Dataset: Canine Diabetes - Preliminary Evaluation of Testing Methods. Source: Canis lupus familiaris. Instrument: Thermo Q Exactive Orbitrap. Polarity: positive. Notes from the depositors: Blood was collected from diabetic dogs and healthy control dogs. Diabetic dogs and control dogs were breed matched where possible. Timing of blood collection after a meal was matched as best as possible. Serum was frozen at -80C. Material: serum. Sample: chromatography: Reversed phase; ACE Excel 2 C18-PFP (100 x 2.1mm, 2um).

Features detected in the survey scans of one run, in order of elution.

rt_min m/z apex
16.11 113.0705 1.2e6
16.12 122.0710 4.2e5
16.12 153.1132 1.9e5
16.12 134.0708 1.9e5
16.12 136.0866 1.8e5
16.13 331.2625 2.2e5
16.13 127.1115 5.4e5
16.14 111.0536 2.2e5
16.14 92.5031 3.2e5
16.16 140.0815 4.6e5
16.16 123.0790 2.8e5
16.16 163.0974 1.9e5
16.17 81.0447 5.3e5
16.17 97.0759 4.8e5
16.17 74.0600 3.9e5
16.17 110.0234 2.8e5
16.18 81.5204 1.9e5
16.19 81.5203 1.9e5
16.20 110.9884 2.9e5
16.21 90.9766 2.3e5
16.21 857.5845 6.0e5
16.21 780.5495 4.8e5
16.21 140.0679 4.3e5
16.22 806.5649 2.7e5
16.22 781.5521 2.1e5
16.23 856.5810 1.1e6
16.23 782.5647 5.4e5
16.23 263.2361 3.7e5
16.23 340.1644 3.0e5
16.23 858.5914 2.9e5
16.23 341.1585 2.0e5
16.23 281.2466 9.6e5
16.24 110.9889 3.2e5
16.24 81.0447 3.6e5
16.25 89.5066 3.9e5
16.25 91.0083 3.5e5
16.26 89.0080 4.3e5
16.27 70.9910 1.9e5
16.28 282.2781 1.9e5
16.30 89.0080 4.3e5
16.30 256.9151 1.8e5
16.30 111.0506 3.1e5
16.30 128.1180 4.8e5
16.30 92.5031 3.1e5
16.31 74.0600 3.7e5
16.31 81.0447 4.0e5
16.31 87.0553 2.3e5
16.32 110.0714 1.1e6
16.32 111.0912 3.9e5
16.32 123.0791 2.4e5
16.32 87.0916 2.2e5
16.33 91.0083 3.4e5
16.34 92.5031 3.2e5
16.34 81.5203 2.0e5
16.36 91.0083 3.7e5
16.36 111.0539 2.0e5
16.36 81.5204 1.9e5
16.37 110.9891 3.2e5
16.37 89.5066 4.1e5
16.38 74.0600 3.5e5
16.39 89.0080 3.5e5
16.39 103.0501 2.7e5
16.43 89.0080 4.2e5
16.43 91.0083 3.8e5
16.43 70.9910 2.0e5
16.44 87.0916 2.0e5
16.45 70.9909 2.0e5
16.46 445.7628 1.7e5
16.49 81.0447 5.3e5
16.49 87.0916 2.5e5
16.49 81.5203 1.9e5
16.50 91.0083 3.7e5
16.52 89.5066 4.3e5
16.52 81.0447 3.5e5
16.52 81.5203 1.9e5
16.53 89.0080 3.9e5
16.53 91.0083 3.5e5
16.53 110.9879 2.9e5
16.55 92.5031 3.1e5
16.56 110.9899 3.1e5
16.56 81.5204 1.9e5
16.57 92.5031 2.9e5
16.59 89.0080 3.9e5
16.59 81.5203 1.9e5
16.59 92.5031 2.9e5
16.60 74.0600 3.6e5
16.61 391.2830 1.4e6
16.62 149.0228 2.0e5
16.62 413.2644 1.8e5
16.62 70.9910 1.7e5
16.62 285.6446 2.1e5
16.63 114.0162 1.0e6
16.63 89.0081 3.8e5
16.63 91.0083 3.7e5
16.66 92.5031 3.4e5
16.66 89.0080 4.0e5
16.67 91.0083 3.4e5
16.68 81.5203 1.9e5
16.68 91.0079 3.3e5
16.68 92.5031 3.1e5
16.69 628.1933 7.6e5
16.70 85.0759 6.4e5
16.70 74.0600 3.5e5
16.70 70.9909 2.1e5
16.71 143.0812 3.1e5
16.72 89.0080 3.4e5
16.72 110.9894 3.2e5
16.73 358.3667 4.2e5
16.73 81.5204 2.2e5
16.73 91.0082 3.2e5
16.73 433.7628 3.1e5
16.74 85.0759 7.7e5
16.74 113.0704 2.2e5
16.75 110.9887 2.9e5
16.75 81.5203 2.0e5
16.76 228.1951 4.0e5
16.76 91.0081 3.7e5
16.76 89.0080 3.4e5
16.76 92.5031 3.0e5
16.76 139.9876 7.1e5
16.76 89.5066 4.7e5
16.76 226.1793 1.9e5
16.77 111.0509 3.4e5
16.77 81.5203 2.2e5
16.78 88.0756 2.1e5
16.78 125.0820 5.4e5
16.78 74.0600 4.0e5
16.79 81.5203 1.9e5
16.79 760.5822 1.2e6
16.79 91.0083 3.5e5
16.79 118.0279 2.9e5
16.79 369.3831 2.2e5
16.80 110.9897 3.0e5
16.80 141.9830 2.9e5
16.81 81.5203 1.9e5
16.82 421.7627 2.4e5
16.83 110.0233 2.2e5
16.84 111.0660 2.0e5
16.84 108.0807 1.8e5
16.84 81.0447 3.1e5
16.84 91.0082 3.2e5
16.85 74.0600 4.3e5
16.85 89.0080 2.9e5
16.86 140.9954 2.9e5
16.86 143.9582 2.8e5
16.88 89.0080 3.2e5
16.88 91.0082 3.2e5
16.88 70.9910 1.7e5
16.89 110.9889 3.0e5
16.89 81.5203 2.1e5
16.89 92.5031 3.1e5
16.90 123.0914 3.4e5
16.91 91.0083 3.3e5
16.91 102.0657 1.8e5
16.91 133.0326 1.2e6
16.91 89.5065 4.0e5
16.91 134.5294 3.9e5
16.91 141.5279 1.8e5
16.91 165.1131 5.0e5
16.91 838.6266 2.2e5
16.91 215.9827 2.0e5
16.92 228.0068 7.8e5
16.92 761.5864 5.7e5
16.92 74.0600 4.4e5
16.92 181.0140 3.0e5
16.92 699.5973 1.8e5
16.92 103.9550 2.0e5
16.93 81.5203 1.9e5
16.93 789.6119 1.7e5
16.94 89.0080 3.5e5
16.94 104.1068 1.9e5
16.94 91.0083 3.5e5
16.94 92.5031 2.8e5
16.95 248.1698 2.1e5
16.95 110.9894 2.9e5
16.96 91.0081 3.3e5
16.96 81.5203 2.2e5
16.96 228.1951 4.2e5
16.96 145.9851 2.4e5
16.97 122.0963 2.1e5
16.97 188.9779 3.5e5
16.97 70.9909 2.1e5
16.97 89.5065 3.7e5
16.98 102.0742 4.1e5
16.98 92.5031 3.2e5
16.98 134.0317 1.8e5
16.99 703.5639 2.4e5
17.00 89.0080 3.1e5
17.00 430.3784 3.1e5
17.00 110.9909 2.1e5
17.01 100.0391 1.1e6
17.01 160.0740 5.6e5
17.01 152.0816 5.2e5
17.01 162.0900 3.1e5
17.01 175.0979 2.6e5
17.01 165.0772 2.3e5
17.01 136.0866 1.2e6
17.01 148.0866 1.1e6
17.01 82.0481 4.7e5
17.01 138.1023 4.2e5
